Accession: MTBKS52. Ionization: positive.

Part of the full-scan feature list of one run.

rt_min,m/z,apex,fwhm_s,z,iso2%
10.12,140.959,7.1e0,5,-,-
10.13,165.996,1.6e1,4,-,-
10.13,199.993,6.8e0,5,-,-
10.13,117.939,6.3e0,5,-,-
10.13,187.985,5.4e0,5,-,-
10.14,149.956,1.2e1,5,-,-
10.15,416.216,1.4e1,5,-,-
10.16,113.015,1.8e1,3,-,-
10.16,126.966,1.2e1,5,-,-
10.16,447.261,7.1e0,4,-,-
10.16,144.978,6.1e0,4,-,-
10.16,445.268,2.0e1,5,-,-
10.17,100.511,4.1e1,14,-,-
10.17,241.895,2.3e1,5,-,-
10.17,145.939,2.1e1,4,-,-
10.17,100.013,8.1e0,7,-,-
10.17,163.099,4.1e0,3,-,-
10.17,126.983,4.1e0,4,-,-
10.18,460.267,1.0e1,4,-,-
10.19,101.508,6.1e0,2,-,-
10.20,115.968,2.9e1,9,-,-
10.20,368.167,1.2e1,3,-,-
10.21,112.521,1.6e1,3,-,-
10.22,497.318,5.2e1,6,-,-
10.22,138.995,6.6e0,4,-,-
10.22,128.957,5.7e1,15,-,-
10.23,111.520,2.9e1,3,-,-
10.23,117.950,1.5e1,4,-,-
10.23,102.040,5.1e0,4,-,-
10.24,337.240,8.6e1,4,-,-
10.24,113.017,2.0e1,4,-,-
10.25,143.969,2.7e1,7,-,-
10.25,368.647,8.1e0,4,-,-
10.27,346.296,5.7e1,5,-,-
10.27,695.381,2.4e1,3,-,-
10.27,117.930,5.0e0,6,-,-
10.27,135.119,2.1e1,6,-,-
10.28,141.969,9.1e1,7,-,-
10.29,694.413,6.9e1,12,-,-
10.30,781.270,3.0e0,5,-,-
10.31,353.274,9.3e1,8,-,-
10.32,699.350,7.4e1,5,-,-
10.32,732.285,1.0e1,5,-,-
10.32,101.073,1.0e1,6,-,-
10.32,381.270,6.0e1,4,-,-
10.32,111.525,2.8e1,7,-,-
10.36,154.993,2.7e1,4,-,-
10.36,151.089,5.1e0,4,-,-
10.36,156.005,3.8e0,5,-,-
10.38,139.994,5.4e1,15,-,-
10.38,112.528,1.2e1,8,-,-
10.40,186.972,5.3e1,4,-,-
10.40,346.297,2.7e1,5,-,-
10.40,111.979,1.7e1,4,-,-
10.40,142.964,5.1e0,4,-,-
10.41,171.999,1.4e1,7,-,-
10.42,153.990,1.1e1,6,-,-
10.42,137.964,7.1e0,3,-,-
10.43,130.972,5.4e1,14,-,-
10.43,149.963,1.0e1,5,-,-
10.43,114.059,5.3e0,3,-,-
10.43,112.960,1.2e1,6,-,-
10.44,115.969,3.6e1,6,-,-
10.44,477.303,2.1e1,2,-,-
10.44,702.374,8.1e0,7,-,-
10.44,158.004,7.2e0,4,-,-
10.45,141.963,6.9e1,4,-,-
10.45,113.012,1.6e1,7,-,-
10.45,181.139,1.2e1,5,-,-
10.45,100.011,9.8e0,10,-,-
10.45,333.171,5.1e0,4,-,-
10.46,128.956,5.5e1,3,-,-
10.46,335.269,3.8e1,6,-,-
10.46,143.964,3.1e1,9,-,-
10.46,677.388,1.9e1,3,-,-
10.46,145.937,9.1e0,7,-,-
10.46,185.985,6.5e0,4,-,-
10.46,425.275,5.9e0,4,-,-
10.47,111.525,2.5e1,3,-,-
10.47,139.030,9.1e0,6,-,-
10.48,368.144,2.0e1,6,-,-
10.48,142.999,1.1e1,5,-,-
10.48,137.974,1.0e1,4,-,-
10.48,153.129,5.1e0,3,-,-
10.48,627.256,4.1e0,5,-,-
10.48,795.250,3.0e0,4,-,-
10.49,367.155,4.8e1,3,-,-
10.49,111.520,2.9e1,5,-,-
10.49,321.902,6.1e0,3,-,-
10.50,243.881,9.1e0,4,-,-
10.51,335.249,2.1e1,4,-,-
10.52,381.271,2.9e1,3,-,-
10.52,147.949,1.0e1,4,-,-
10.54,114.978,6.1e0,5,-,-
10.54,129.960,4.1e0,4,-,-
10.54,141.965,8.7e1,3,-,-
10.54,159.969,1.9e1,5,-,-
10.54,701.329,9.4e0,4,-,-
10.55,112.524,1.4e1,6,-,-
10.55,110.521,6.1e0,5,-,-
10.55,516.358,5.1e0,4,-,-
10.56,153.001,4.1e0,9,-,-
10.57,353.276,8.6e1,13,-,-
10.57,115.965,2.7e1,4,-,-
10.57,130.017,4.1e0,4,-,-
10.58,141.969,8.7e1,4,-,-
10.58,186.970,5.4e1,16,-,-
10.58,130.974,4.3e1,3,-,-
10.58,126.969,9.1e0,4,-,-
10.58,368.166,8.1e0,3,-,-
10.59,694.409,5.8e1,5,-,-
10.59,139.996,4.8e1,8,-,-
10.59,492.276,2.7e1,5,-,-
10.60,184.989,3.1e1,5,-,-
10.60,154.999,2.7e1,6,-,-
10.60,144.993,8.1e0,5,-,-
10.61,113.017,2.0e1,2,-,-
10.62,111.524,2.7e1,6,-,-
10.62,696.362,5.1e0,3,-,-
10.63,184.984,2.8e1,5,-,-
10.63,354.282,2.2e1,4,-,-
10.63,126.954,7.1e0,3,-,-
10.64,258.882,1.2e1,4,-,-
10.65,617.267,1.8e1,4,-,-
10.67,141.967,9.2e1,4,-,-
10.67,182.989,2.8e1,4,-,-
10.67,144.974,5.8e0,4,-,-
10.69,171.996,1.5e1,3,-,-
10.69,110.522,8.1e0,8,-,-
10.70,335.274,4.6e1,7,-,-
10.70,115.968,3.0e1,9,-,-
10.71,110.021,4.5e1,40,-,-
10.71,163.991,9.1e0,4,-,-
10.71,138.003,5.1e0,3,-,-
10.71,694.416,5.6e1,4,-,-
10.71,139.990,5.4e1,5,-,-
10.71,143.963,3.1e1,2,-,-
10.72,109.023,4.1e0,3,-,-
10.73,367.144,1.4e1,3,-,-
10.73,126.973,7.1e0,3,-,-
10.74,102.098,6.1e0,5,-,-
10.75,130.972,4.7e1,8,-,-
10.75,153.990,1.2e1,3,-,-
10.76,114.972,1.1e1,7,-,-
10.76,143.969,3.1e1,6,-,-
10.76,111.984,2.1e1,16,-,-
10.77,476.290,8.4e1,10,-,-
10.77,521.295,9.1e0,6,-,-
10.77,204.974,6.1e0,5,-,-
10.78,262.885,5.1e0,5,-,-
10.79,112.018,9.4e1,36,-,-
10.79,111.522,3.3e1,10,-,-
10.80,145.963,9.1e0,8,-,-
10.80,417.251,6.1e0,4,-,-
10.80,412.219,5.1e0,4,-,-
10.81,154.992,2.5e1,7,-,-
10.81,419.228,4.1e0,5,-,-
10.83,130.970,4.9e1,11,-,-
10.83,184.991,4.4e1,3,-,-
10.83,100.510,4.0e1,14,-,-
10.83,113.017,1.9e1,4,-,-
10.84,117.958,1.3e1,3,-,-
10.84,172.002,1.0e1,4,-,-
10.84,256.900,5.1e0,4,-,-
10.84,161.983,4.1e0,5,-,-
10.85,141.965,9.3e1,4,-,-
10.85,165.990,1.5e1,4,-,-
10.85,224.004,1.1e1,3,-,-
10.85,114.979,1.0e1,5,-,-
10.86,648.201,6.1e0,4,-,-
10.87,117.970,1.1e1,4,-,-
10.87,172.975,9.1e0,3,-,-
10.88,128.958,5.8e1,9,-,-
10.89,142.981,1.6e1,4,-,-
10.91,101.075,9.8e0,6,-,-
10.91,101.011,7.7e0,9,-,-
10.92,110.513,6.1e0,6,-,-
10.93,111.978,1.7e1,5,-,-
10.93,153.973,1.2e1,4,-,-
10.95,241.893,3.2e1,7,-,-
10.96,186.966,5.9e1,8,-,-
10.96,115.969,2.9e1,10,-,-
10.97,274.882,8.1e0,3,-,-
10.98,101.509,8.1e0,10,-,-
10.99,114.973,1.4e1,7,-,-
10.99,171.163,6.9e0,6,-,-
11.02,115.965,2.6e1,6,-,-
11.02,154.998,2.5e1,4,-,-
11.03,112.519,2.1e1,13,-,-
11.03,137.998,7.1e0,4,-,-
11.05,102.036,8.4e0,3,-,-
11.05,174.971,6.1e0,3,-,-
11.06,117.963,1.8e1,2,-,-
11.07,128.956,4.5e1,6,-,-
11.09,101.001,7.1e0,4,-,-
11.09,236.946,6.8e0,3,-,-
11.10,156.994,2.2e1,5,-,-
11.11,471.178,1.1e1,5,-,-
11.12,479.300,5.7e1,11,-,-
11.12,574.264,7.1e0,3,-,-
11.13,111.982,2.1e1,6,-,-
11.13,146.988,6.1e0,4,-,-
11.14,112.522,2.5e1,10,-,-
11.15,117.965,1.3e1,5,-,-
11.18,241.889,2.7e1,5,-,-
11.19,139.990,4.3e1,5,-,-
11.20,223.992,1.3e1,5,-,-
11.20,111.523,3.2e1,11,-,-
11.20,111.980,1.7e1,5,-,-
11.21,522.364,5.6e1,4,-,-
11.21,537.308,4.7e1,4,-,-
11.22,110.970,5.5e0,4,-,-
11.23,186.966,6.1e1,15,-,-
11.24,128.956,5.1e1,7,-,-
11.24,146.980,6.1e0,5,-,-
11.25,112.517,1.9e1,5,-,-
11.25,112.961,1.1e1,5,-,-
11.25,313.907,9.5e0,4,-,-
11.25,223.987,7.1e0,3,-,-
11.25,102.101,4.6e0,5,-,-
11.26,141.966,7.8e1,6,-,-
11.26,558.175,3.0e1,6,-,-
11.26,563.178,9.9e0,4,-,-
11.26,528.250,1.7e1,5,-,-
11.26,101.509,1.4e1,2,-,-
11.27,505.258,5.4e1,6,-,-
11.27,537.319,5.0e1,3,-,-
11.27,506.275,2.3e1,8,-,-
11.27,114.076,1.2e1,6,-,-
11.27,144.985,1.1e1,3,-,-
11.30,353.277,6.6e1,6,-,-
11.31,561.166,1.3e1,4,-,-
11.31,113.015,2.1e1,4,-,-
11.31,139.020,1.1e1,7,-,-
11.31,109.020,4.1e0,7,-,-
11.31,148.979,3.0e0,4,-,-
11.32,487.285,2.1e1,4,-,-
11.32,538.314,1.7e1,4,-,-
11.32,338.274,1.1e1,4,-,-
11.34,111.526,3.9e1,7,-,-
11.34,114.082,8.1e0,4,-,-
11.35,143.965,3.6e1,8,-,-
11.36,452.253,2.7e1,5,-,-
11.37,100.510,5.2e1,47,-,-
11.37,112.517,1.7e1,5,-,-
11.37,144.987,1.1e1,11,-,-
11.37,100.012,9.9e0,3,-,-
11.37,701.379,8.1e0,5,-,-
11.37,163.995,7.7e0,4,-,-
11.38,152.996,6.1e0,6,-,-
11.40,158.968,9.4e1,40,-,-
11.40,101.506,1.3e1,6,-,-
11.40,125.978,1.1e1,4,-,-
11.40,535.266,1.0e1,4,-,-
11.41,112.953,1.2e1,5,-,-
11.41,1009.488,5.1e0,5,-,-
11.42,619.257,2.4e1,4,-,-
11.42,187.958,7.1e0,4,-,-
11.42,141.967,8.0e1,5,-,-
11.44,111.521,3.4e1,10,-,-
11.44,261.226,2.5e1,4,-,-
11.44,572.280,5.1e0,4,-,-
11.45,110.021,5.2e1,54,-,-
11.45,115.970,3.1e1,14,-,-
11.45,637.206,1.7e1,5,-,-
11.45,153.996,6.1e0,5,-,-
11.47,505.270,6.5e1,4,-,-
11.47,100.013,1.5e1,5,-,-
11.48,112.966,1.5e1,4,-,-
11.48,110.521,7.0e0,5,-,-
11.48,461.288,5.1e0,6,-,-
11.48,440.321,5.1e0,2,-,-
11.48,139.996,5.1e1,3,-,-
11.48,635.217,3.7e1,9,-,-
11.48,186.993,2.4e1,5,-,-
11.48,165.993,2.0e1,7,-,-
11.49,138.994,1.2e1,5,-,-
11.49,167.992,5.1e0,5,-,-
11.49,110.531,4.1e0,4,-,-
11.50,539.317,1.1e1,4,-,-
11.50,101.003,6.1e0,4,-,-
11.51,560.145,4.1e0,4,-,-
11.52,156.985,1.5e1,5,-,-
11.52,102.032,7.1e0,4,-,-
11.52,406.217,4.1e0,5,-,-
11.53,110.015,3.4e1,5,-,-
11.53,114.078,1.1e1,4,-,-
11.53,101.011,1.0e1,3,-,-
11.53,639.212,7.5e0,4,-,-
11.53,140.956,7.1e0,3,-,-
11.53,240.104,5.1e0,4,-,-
11.53,139.994,5.9e1,8,-,-
11.53,153.996,9.1e0,3,-,-
11.53,171.986,6.1e0,3,-,-
11.54,159.975,1.0e1,7,-,-
11.54,114.978,9.9e0,6,-,-
11.55,142.996,1.8e1,2,-,-
11.55,125.980,1.2e1,4,-,-
11.55,137.972,8.8e0,6,-,-
11.55,133.930,3.0e0,4,-,-
11.56,141.967,8.3e1,11,-,-
11.57,479.304,7.0e1,7,-,-
11.57,113.968,6.8e1,10,-,-
11.57,171.152,6.8e0,4,-,-
11.57,495.187,4.1e0,4,-,-
11.58,115.087,3.0e0,4,-,-
11.59,130.967,2.5e1,5,-,-
11.59,505.250,2.4e1,4,-,-
11.59,480.302,1.3e1,4,-,-
11.60,535.215,7.1e0,7,-,-
11.60,149.983,6.8e0,5,-,-
11.62,196.000,6.1e0,7,-,-
11.62,109.522,3.0e0,7,-,-
11.63,149.027,5.1e0,4,-,-
11.64,128.957,3.5e1,7,-,-
11.64,111.979,1.6e1,4,-,-
11.64,144.988,1.1e1,6,-,-
11.65,354.285,3.3e1,4,-,-
11.65,112.520,1.9e1,4,-,-
11.66,579.298,9.4e1,15,-,-
11.66,336.274,2.9e1,6,-,-
11.66,559.205,1.1e1,4,-,-
11.66,114.970,9.7e0,6,-,-
11.67,184.989,4.3e1,9,-,-
11.67,139.040,6.1e0,7,-,-
11.68,139.990,5.3e1,4,-,-
11.68,632.213,2.7e1,5,-,-
11.68,274.873,8.1e0,5,-,-
11.68,109.514,6.2e0,5,-,-
11.69,101.509,7.1e0,7,-,-
11.69,537.317,9.5e1,7,-,-
11.69,113.968,5.0e1,4,-,-
11.69,115.970,3.3e1,12,-,-
11.69,154.980,3.1e1,3,-,-
11.71,110.519,7.7e0,3,-,-
11.71,660.152,6.1e0,5,-,-
11.72,101.013,1.0e1,5,-,-
11.72,114.017,5.1e0,5,-,-
11.73,354.273,3.5e1,7,-,-
11.73,532.380,2.5e1,5,-,-
11.73,101.073,1.3e1,3,-,-
11.74,111.522,4.6e1,15,-,-
11.74,142.977,1.2e1,7,-,-
11.74,109.026,9.1e0,3,-,-
11.75,141.981,4.9e1,4,-,-
11.75,101.504,5.5e0,4,-,-
11.76,487.259,8.0e1,9,-,-
11.76,156.990,1.5e1,6,-,-
11.76,165.983,1.2e1,5,-,-
11.76,147.060,5.1e0,6,-,-
11.77,336.252,1.5e1,5,-,-
11.77,275.917,3.9e0,4,-,-
11.78,100.012,1.1e1,8,-,-
11.79,113.965,5.8e1,5,-,-
11.79,101.067,1.3e1,3,-,-
11.80,496.346,2.8e1,5,-,-
11.82,505.258,1.7e1,3,-,-
11.82,109.100,4.1e0,9,-,-
11.83,113.969,5.7e1,5,-,-
11.83,243.892,1.4e1,6,-,-
11.84,126.965,1.0e1,5,-,-
11.84,200.000,6.1e0,6,-,-
11.85,140.999,2.8e1,3,-,-
11.85,100.017,1.3e1,4,-,-
11.86,128.958,3.7e1,7,-,-
11.86,144.992,1.2e1,3,-,-
11.86,111.525,4.4e1,6,-,-
11.86,109.018,3.0e0,5,-,-
11.87,113.017,2.6e1,4,-,-
11.87,163.990,8.1e0,6,-,-
11.88,101.508,9.1e0,7,-,-
11.89,335.275,8.7e1,3,-,-
11.89,241.889,3.2e1,10,-,-
11.91,572.442,1.7e1,6,-,-
11.92,114.080,9.4e0,5,-,-
11.92,110.962,5.3e0,5,-,-
11.93,100.012,1.7e1,6,-,-
11.93,155.970,5.1e0,6,-,-
11.95,117.964,1.3e1,5,-,-
11.96,112.517,3.2e1,5,-,-
11.96,101.071,2.0e1,6,-,-
11.96,572.448,1.5e1,4,-,-
11.96,144.996,1.2e1,7,-,-
11.96,424.370,1.0e1,7,-,-
11.97,141.972,8.8e1,9,-,-
11.97,402.294,2.6e1,4,-,-
11.97,111.979,1.6e1,3,-,-
11.97,149.988,8.1e0,7,-,-
11.97,115.969,4.2e1,17,-,-
11.97,125.991,5.1e0,4,-,-
11.99,138.977,1.2e1,4,-,-
12.00,139.994,7.2e1,12,-,-
12.00,113.967,6.9e1,24,-,-
12.00,165.992,2.6e1,8,-,-
12.00,455.285,2.0e1,3,-,-
12.00,314.243,1.3e1,4,-,-
12.00,176.988,4.1e0,4,-,-
12.01,101.007,9.7e0,4,-,-
12.02,111.524,4.4e1,10,-,-
12.02,159.970,1.3e1,2,-,-
